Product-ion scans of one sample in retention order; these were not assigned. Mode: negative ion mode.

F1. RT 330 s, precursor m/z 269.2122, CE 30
269.1725 = 6; 269.2486 = 999; 269.3241 = 8

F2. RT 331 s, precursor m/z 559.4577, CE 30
111.0824 = 999; 113.0612 = 844; 132.1273 = 796; 212.9878 = 776

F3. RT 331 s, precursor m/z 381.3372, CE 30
59.0140 = 136; 60.9541 = 126; 85.0991 = 142; 217.0028 = 162; 381.3406 = 999

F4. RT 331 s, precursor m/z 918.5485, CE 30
113.0210 = 594; 169.2095 = 642; 303.2350 = 999; 346.8847 = 593; 534.6534 = 759

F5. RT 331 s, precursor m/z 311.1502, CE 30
143.9241 = 999

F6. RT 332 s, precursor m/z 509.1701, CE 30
61.9886 = 107; 97.0658 = 150; 425.0734 = 466; 493.1404 = 999; 509.1686 = 164

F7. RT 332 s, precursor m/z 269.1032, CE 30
269.1726 = 7; 269.2486 = 999; 269.3097 = 6; 269.3251 = 8

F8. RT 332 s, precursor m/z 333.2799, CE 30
59.0138 = 350; 87.0089 = 185; 97.0661 = 71; 135.9995 = 66; 333.2795 = 999

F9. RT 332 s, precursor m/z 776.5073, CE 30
209.1174 = 498; 221.1358 = 436; 256.9170 = 476; 263.7558 = 441; 267.7197 = 472;
269.2483 = 999; 291.1970 = 717; 309.2088 = 797

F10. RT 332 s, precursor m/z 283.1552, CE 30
283.1989 = 8; 283.2643 = 999; 283.3466 = 7

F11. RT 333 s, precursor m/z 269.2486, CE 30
269.1723 = 8; 269.2198 = 32; 269.2487 = 999; 269.3249 = 8

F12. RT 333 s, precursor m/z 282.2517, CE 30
51.0090 = 56; 98.9515 = 63; 188.8940 = 62; 282.2522 = 999

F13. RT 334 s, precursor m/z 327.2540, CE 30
59.0139 = 408; 66.5992 = 177; 76.6180 = 208; 104.2782 = 194; 113.4315 = 170;
253.2602 = 198; 327.2564 = 999

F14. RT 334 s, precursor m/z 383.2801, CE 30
66.4696 = 456; 71.6406 = 490; 83.9467 = 479; 102.9928 = 497; 202.3923 = 471;
338.5807 = 534; 383.2835 = 999

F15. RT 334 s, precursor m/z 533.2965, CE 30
59.0137 = 999; 99.0450 = 608; 246.0047 = 601; 527.7307 = 667

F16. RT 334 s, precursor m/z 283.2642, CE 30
283.1982 = 8; 283.2643 = 999; 283.3293 = 5; 283.3465 = 7

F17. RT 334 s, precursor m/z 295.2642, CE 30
295.1761 = 7; 295.2643 = 999; 295.3508 = 7

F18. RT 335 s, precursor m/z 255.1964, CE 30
126.0381 = 64; 255.1973 = 999

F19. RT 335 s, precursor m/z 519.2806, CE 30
56.9139 = 530; 57.0348 = 701; 59.0140 = 745; 86.0099 = 583; 113.0609 = 999

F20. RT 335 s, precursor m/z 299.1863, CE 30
59.0140 = 511; 73.0297 = 220; 87.0087 = 538; 99.0456 = 229; 126.0328 = 217;
183.8603 = 222; 217.0036 = 730; 299.1888 = 999

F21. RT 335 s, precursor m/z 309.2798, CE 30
145.1301 = 133; 309.2796 = 999

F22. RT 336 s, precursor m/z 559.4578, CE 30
119.0283 = 791; 121.1123 = 999; 155.2608 = 950; 214.6616 = 949

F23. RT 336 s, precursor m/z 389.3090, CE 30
59.0138 = 999; 87.0087 = 104; 113.0608 = 75; 242.9332 = 55

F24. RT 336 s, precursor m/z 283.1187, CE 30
282.2524 = 8; 283.1982 = 8; 283.2644 = 999; 283.3470 = 8

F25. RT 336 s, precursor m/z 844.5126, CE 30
267.2344 = 343; 287.2013 = 453; 295.2297 = 999; 301.2187 = 573; 770.5241 = 379

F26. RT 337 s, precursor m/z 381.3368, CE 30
83.9792 = 153; 214.7669 = 182; 217.0037 = 261; 381.3419 = 999

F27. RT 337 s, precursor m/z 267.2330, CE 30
116.4690 = 39; 267.2329 = 999

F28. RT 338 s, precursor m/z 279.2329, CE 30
57.4962 = 81; 59.0140 = 114; 63.0790 = 83; 215.4003 = 71; 279.2332 = 999

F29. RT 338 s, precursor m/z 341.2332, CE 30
59.0139 = 999; 92.0283 = 357; 140.8505 = 442; 341.2309 = 738

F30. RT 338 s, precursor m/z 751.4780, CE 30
98.1802 = 967; 100.9342 = 999; 207.3975 = 943; 313.4359 = 743; 468.9153 = 808

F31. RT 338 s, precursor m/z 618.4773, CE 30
93.0897 = 61; 104.8856 = 77; 139.8701 = 79; 141.0321 = 67; 345.3620 = 67;
618.4762 = 999

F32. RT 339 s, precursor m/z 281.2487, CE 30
237.1864 = 5; 281.2488 = 999

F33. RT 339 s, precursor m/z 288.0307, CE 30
59.0138 = 999; 185.9634 = 80; 203.9732 = 158; 227.9726 = 190

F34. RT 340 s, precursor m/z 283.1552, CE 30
283.1991 = 7; 283.2644 = 999; 283.3469 = 8

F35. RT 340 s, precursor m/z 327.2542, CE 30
59.0140 = 356; 78.2710 = 261; 152.4957 = 202; 174.1850 = 198; 206.7527 = 207;
327.2563 = 999

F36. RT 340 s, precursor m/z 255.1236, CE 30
173.0471 = 999; 255.1238 = 699

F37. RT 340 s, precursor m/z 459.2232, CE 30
59.0139 = 999; 113.0606 = 371; 243.2755 = 310; 248.8085 = 311; 459.2271 = 543

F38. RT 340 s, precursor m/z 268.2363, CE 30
69.8386 = 220; 74.7279 = 210; 136.5052 = 234; 170.3111 = 280; 268.2368 = 999

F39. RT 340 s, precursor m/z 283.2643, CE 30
283.1992 = 9; 283.2643 = 999; 283.3465 = 7

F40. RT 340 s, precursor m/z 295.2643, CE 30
213.1479 = 6; 295.2643 = 999

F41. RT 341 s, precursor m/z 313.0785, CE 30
59.0138 = 770; 91.0219 = 999; 185.8062 = 131; 259.8721 = 195

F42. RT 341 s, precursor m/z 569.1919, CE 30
72.9739 = 205; 283.2661 = 418; 284.2649 = 212; 353.0398 = 181; 425.0770 = 332;
493.1412 = 999; 509.1711 = 562

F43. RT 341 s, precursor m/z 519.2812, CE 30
59.0140 = 999; 97.0660 = 710; 198.1352 = 627; 234.8285 = 667; 377.3430 = 713

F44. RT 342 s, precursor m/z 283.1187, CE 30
282.2530 = 5; 283.1982 = 8; 283.2643 = 999; 283.3468 = 7

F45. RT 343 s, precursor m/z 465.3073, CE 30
59.0140 = 999; 61.9884 = 543; 106.2976 = 326

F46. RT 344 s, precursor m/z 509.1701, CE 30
60.0228 = 88; 289.8419 = 77; 293.0670 = 76; 425.0763 = 433; 493.1383 = 999;
509.1695 = 232

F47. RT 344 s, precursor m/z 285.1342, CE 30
59.0140 = 999

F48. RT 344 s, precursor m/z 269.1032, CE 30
59.0139 = 999

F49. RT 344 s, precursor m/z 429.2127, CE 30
59.0139 = 999; 87.0091 = 631; 98.9429 = 386

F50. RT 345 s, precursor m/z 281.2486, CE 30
281.1407 = 7; 281.1826 = 10; 281.2487 = 999; 281.3118 = 5; 281.3305 = 7

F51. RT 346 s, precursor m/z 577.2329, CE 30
365.3589 = 299; 392.9609 = 328; 409.8132 = 296; 493.1372 = 594; 561.2034 = 999;
577.2262 = 468

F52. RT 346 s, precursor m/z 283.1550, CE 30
283.1844 = 5; 283.1992 = 8; 283.2643 = 999; 283.3467 = 8

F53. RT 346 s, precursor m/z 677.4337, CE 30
100.9332 = 93; 156.0073 = 86; 471.2701 = 169; 510.4586 = 99; 677.4316 = 999

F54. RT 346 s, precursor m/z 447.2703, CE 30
59.0139 = 945; 73.9316 = 264; 87.0091 = 260; 115.9498 = 271; 283.2649 = 999;
365.2668 = 622

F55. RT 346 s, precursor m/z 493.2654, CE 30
59.0139 = 999; 61.9881 = 616; 95.9781 = 448; 98.8640 = 526

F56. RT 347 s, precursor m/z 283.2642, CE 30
283.1842 = 6; 283.1980 = 7; 283.2644 = 999; 283.3290 = 6; 283.3464 = 6

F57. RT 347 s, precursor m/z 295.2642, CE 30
295.1764 = 7; 295.2643 = 999; 295.3340 = 7; 295.3515 = 7

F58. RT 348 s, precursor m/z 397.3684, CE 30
56.0782 = 74; 59.0140 = 75; 217.9041 = 71; 239.7837 = 73; 313.9399 = 77;
397.3724 = 999

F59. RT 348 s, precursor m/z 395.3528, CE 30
233.7389 = 832; 336.0663 = 999

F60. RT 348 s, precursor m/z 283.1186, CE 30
282.2533 = 6; 283.2643 = 999; 283.3295 = 6; 283.3463 = 6

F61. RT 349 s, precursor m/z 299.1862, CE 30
59.0139 = 449; 61.0403 = 234; 87.0087 = 505; 113.0608 = 392; 143.0718 = 425;
217.0035 = 784; 299.1890 = 999

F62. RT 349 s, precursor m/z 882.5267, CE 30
168.0433 = 137; 255.2114 = 195; 257.2277 = 283; 267.2328 = 380; 281.2487 = 302;
299.2026 = 318; 301.2179 = 999; 319.2273 = 185; 379.2854 = 77; 387.6960 = 77;
808.5226 = 247; 882.5166 = 133

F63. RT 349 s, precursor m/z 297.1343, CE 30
296.2679 = 999; 297.2732 = 402

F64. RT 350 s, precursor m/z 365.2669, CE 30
59.0138 = 93; 88.2436 = 32; 283.2644 = 999; 365.2680 = 149

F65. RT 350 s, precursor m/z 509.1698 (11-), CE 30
391.4878 = 76; 425.0771 = 255; 493.1372 = 830; 509.1692 = 999; 914.2988 = 68;
3190.8367 = 92; 4673.4434 = 106

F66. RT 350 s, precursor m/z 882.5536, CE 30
168.0442 = 130; 224.0702 = 77; 255.2118 = 177; 257.2285 = 175; 267.2338 = 158;
281.2494 = 142; 299.2007 = 302; 301.2176 = 999; 302.2225 = 75; 319.2290 = 151;
526.2954 = 75; 789.2880 = 56; 808.5090 = 271

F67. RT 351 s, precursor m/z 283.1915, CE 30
283.1990 = 8; 283.2644 = 999; 283.3296 = 5; 283.3466 = 7

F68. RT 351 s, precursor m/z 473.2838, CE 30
59.0137 = 290; 61.9884 = 77; 67.0416 = 61; 295.2644 = 109; 441.1542 = 242;
443.8371 = 61; 473.2855 = 999

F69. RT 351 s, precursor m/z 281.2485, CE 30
281.1408 = 7; 281.1828 = 11; 281.2487 = 999; 281.3304 = 8

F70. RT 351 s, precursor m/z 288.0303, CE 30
59.0139 = 999; 185.9630 = 57; 203.9725 = 129; 227.9726 = 162; 228.9810 = 49

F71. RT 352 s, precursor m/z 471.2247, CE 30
51.0742 = 263; 59.0139 = 997; 109.8673 = 232; 111.9083 = 308; 166.2129 = 297;
295.2650 = 999; 424.6797 = 302; 439.1521 = 362

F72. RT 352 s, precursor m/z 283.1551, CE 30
283.1843 = 5; 283.1990 = 7; 283.2644 = 999; 283.3469 = 8

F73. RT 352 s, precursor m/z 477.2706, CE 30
59.0139 = 999; 97.0657 = 261; 341.7046 = 184

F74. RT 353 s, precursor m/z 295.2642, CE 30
295.1761 = 7; 295.2643 = 999; 295.3508 = 7

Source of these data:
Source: Caenorhabditis elegans
Mass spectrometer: Thermo Orbitrap ID-X Tribrid
Study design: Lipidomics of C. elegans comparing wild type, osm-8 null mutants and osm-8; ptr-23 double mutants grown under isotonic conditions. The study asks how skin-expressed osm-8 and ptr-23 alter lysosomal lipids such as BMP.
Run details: genotype: wild type; material: whole worms (day 1 adults); method: negative mode lipidomics, C18; medium: NGM plates with OP50, 51 mM NaCl; time: day 1 adult
Study: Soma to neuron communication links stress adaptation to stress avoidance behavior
